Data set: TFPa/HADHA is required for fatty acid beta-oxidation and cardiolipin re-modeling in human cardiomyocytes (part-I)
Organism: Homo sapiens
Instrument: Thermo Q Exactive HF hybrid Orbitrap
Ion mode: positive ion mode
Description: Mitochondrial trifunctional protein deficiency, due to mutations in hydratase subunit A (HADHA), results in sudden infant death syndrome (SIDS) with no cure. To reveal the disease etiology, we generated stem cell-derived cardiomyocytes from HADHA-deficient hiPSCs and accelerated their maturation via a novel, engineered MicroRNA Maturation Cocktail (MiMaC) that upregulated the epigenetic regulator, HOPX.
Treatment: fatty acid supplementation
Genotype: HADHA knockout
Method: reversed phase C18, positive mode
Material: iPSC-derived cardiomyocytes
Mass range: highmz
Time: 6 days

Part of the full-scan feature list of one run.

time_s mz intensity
199 1297.6294 5.6e5
201 1344.5800 8.8e7
201 1786.7622 7.7e7
201 1769.7295 1.4e7
201 1856.8297 7.3e6
201 1814.7808 6.5e6
201 1358.5864 5.3e6
201 1800.7670 3.3e6
201 1870.8448 2.1e6
201 1336.5644 1.1e6
201 1379.6101 1.0e6
201 1815.2865 9.9e5
201 1386.6189 8.6e5
201 1346.2615 7.4e5
201 1828.7984 6.3e5
201 1821.7953 5.9e5
201 1338.5671 5.8e5
201 1821.1874 5.6e5
201 1832.2830 5.5e5
201 1842.8164 5.4e5
201 1387.8181 4.8e5
201 1349.5292 6.8e6
201 1361.0753 1.8e6
201 1372.6021 8.2e5
202 1297.6269 6.2e5
234 1564.0107 1.3e6
234 1585.9922 1.0e6
234 1607.9742 6.2e5
251 1782.7938 1.5e7
251 1811.8296 8.7e5
251 1687.8783 7.0e5
251 1797.8080 5.8e5
251 1781.7756 5.7e5
251 1667.8993 4.9e5
251 1776.6951 4.5e5
251 1824.8422 8.1e6
251 1838.8578 3.0e6
251 1754.7666 4.2e7
251 1737.7401 2.3e7
251 1759.7177 2.1e7
251 1347.7357 1.2e7
251 1810.8270 7.4e5
251 1812.8323 5.5e5
251 1796.7994 5.2e5
253 1546.0578 4.4e6
253 1663.8787 3.8e6
253 1641.8977 3.4e6
253 1337.7315 1.4e6
253 1563.0842 9.3e5
253 1528.0475 7.7e5
253 1658.9222 6.2e5
253 1568.0398 5.4e6
253 1590.0213 1.9e6
253 1612.0034 7.7e5
256 1265.7346 1.0e6
256 1654.0415 8.5e5
256 1762.0229 6.8e5
256 1740.0421 1.4e6
256 1718.0614 9.3e5
260 1792.0729 1.8e6
260 1814.0542 6.9e5
260 1742.0566 5.9e5
260 1720.0762 4.7e5
261 1770.0910 1.5e6
261 1615.0798 4.7e5
261 1227.7578 3.4e6
261 1460.0689 1.1e6
261 1510.0846 5.4e5
262 1249.7400 1.3e7
268 1586.1179 1.2e6
268 1536.1025 8.7e5
268 1560.1008 7.0e5
268 1584.1005 5.1e5
268 1608.1036 4.9e5
268 1558.0856 4.8e5
269 1562.1181 1.1e6
269 1612.1382 5.5e5
273 1586.1164 1.2e6
273 1203.7354 9.0e5
274 1564.1342 3.8e6
274 1601.0755 6.9e5
275 1579.0937 1.5e6
275 1557.1133 1.2e6
275 1572.0719 5.9e5
276 1522.0779 1.0e6
276 1550.0970 4.5e5
276 1485.1365 6.8e6
276 1500.0974 4.3e6
276 1478.1154 2.9e6
276 1538.1138 1.5e6
276 1507.1185 1.1e6
276 1475.1032 7.5e5
276 1531.0995 5.6e5
276 1453.1315 1.6e6
276 1490.0805 4.6e5
277 1433.1046 6.4e6
277 1512.0988 2.7e6
277 1467.0900 1.4e6
277 1535.1579 1.1e6
277 1439.1555 5.7e5
277 1433.6028 4.9e5
277 1459.5973 4.7e5
277 1406.1431 8.7e7
277 1459.1209 2.6e7
277 1428.1239 1.4e7
277 1481.1019 2.8e6
277 1417.1330 1.1e6
277 1487.0775 6.8e5
277 1454.6141 5.8e5
277 1779.4076 4.8e5
278 1428.6254 2.8e6
278 1447.1208 1.5e6
279 1455.6164 9.1e5
279 1457.1029 5.3e5
281 1431.0883 5.4e5
281 1409.1059 1.0e6
282 1434.0507 2.9e6
282 1484.0654 6.2e5
282 1510.0800 5.9e5
282 1492.0205 5.0e5
282 1462.0852 3.2e6
282 1488.1011 2.9e6
282 1512.0988 2.3e6
282 1470.0792 9.2e5
282 1593.0975 6.4e5
282 1446.0543 5.9e5
283 1412.0703 2.1e7
283 1543.0803 6.6e5
283 1587.0405 4.7e5
283 1565.0460 4.6e5
284 1435.1247 1.4e6
284 1483.1149 5.9e5
285 1673.0880 3.9e6
285 1696.0741 1.1e6
285 1649.0885 7.2e5
285 1672.0834 5.2e5
286 1438.0849 1.3e6
286 1746.0894 6.9e5
287 1723.1020 1.6e6
287 1641.0884 8.9e5
287 1818.0839 6.2e5
288 1796.1009 3.5e6
288 1774.1218 2.8e7
288 1791.1463 4.5e6
288 1750.1201 1.5e6
289 1619.1085 6.6e6
289 1649.0837 2.1e6
289 1800.1267 5.7e5
290 1669.1250 2.4e7
291 1564.1320 2.5e8
291 1514.1154 1.1e8
291 1487.1530 4.2e6
291 1565.3140 3.7e6
291 1564.3642 2.3e6
291 1691.1045 1.8e6
291 1609.0639 1.5e6
291 1695.1375 1.5e6
291 1437.1321 1.1e6
291 1514.3358 1.0e6
291 1575.6228 9.3e5
291 1565.4370 7.8e5
291 1576.1234 7.5e5
291 1574.1510 6.6e5
291 1566.5797 5.0e5
291 1464.0991 1.1e7
291 1504.0737 6.6e6
291 1586.1105 3.1e6
291 1544.0788 1.7e6
291 1515.2901 1.5e6
291 1635.0846 6.1e5
291 1550.6131 5.9e5
292 1530.0880 3.4e6
292 1454.0564 1.7e6
292 1645.1254 1.7e6
292 1536.0963 1.7e6
292 1590.1459 4.1e7
292 1531.0922 5.2e6
292 1595.0999 2.6e6
292 1594.1033 1.6e6
292 1554.0802 7.1e5
292 1614.1379 4.6e5
293 1562.1091 1.2e6
293 1471.0350 4.5e5
293 1540.1304 7.3e7
293 1616.1622 1.9e7
293 1480.0725 4.0e6
293 1557.1106 2.8e6
293 1556.1016 1.7e6
293 1522.0898 1.0e6
293 1512.0974 8.3e5
293 1625.0805 6.9e5
293 1675.0961 5.8e5
293 1579.0826 5.6e5
293 1463.1533 5.3e5
293 1652.1015 5.2e5
294 1490.1157 4.6e7
294 1621.1232 4.7e6
294 1570.1063 4.0e6
294 1589.1326 1.7e6
294 1567.1490 1.1e8
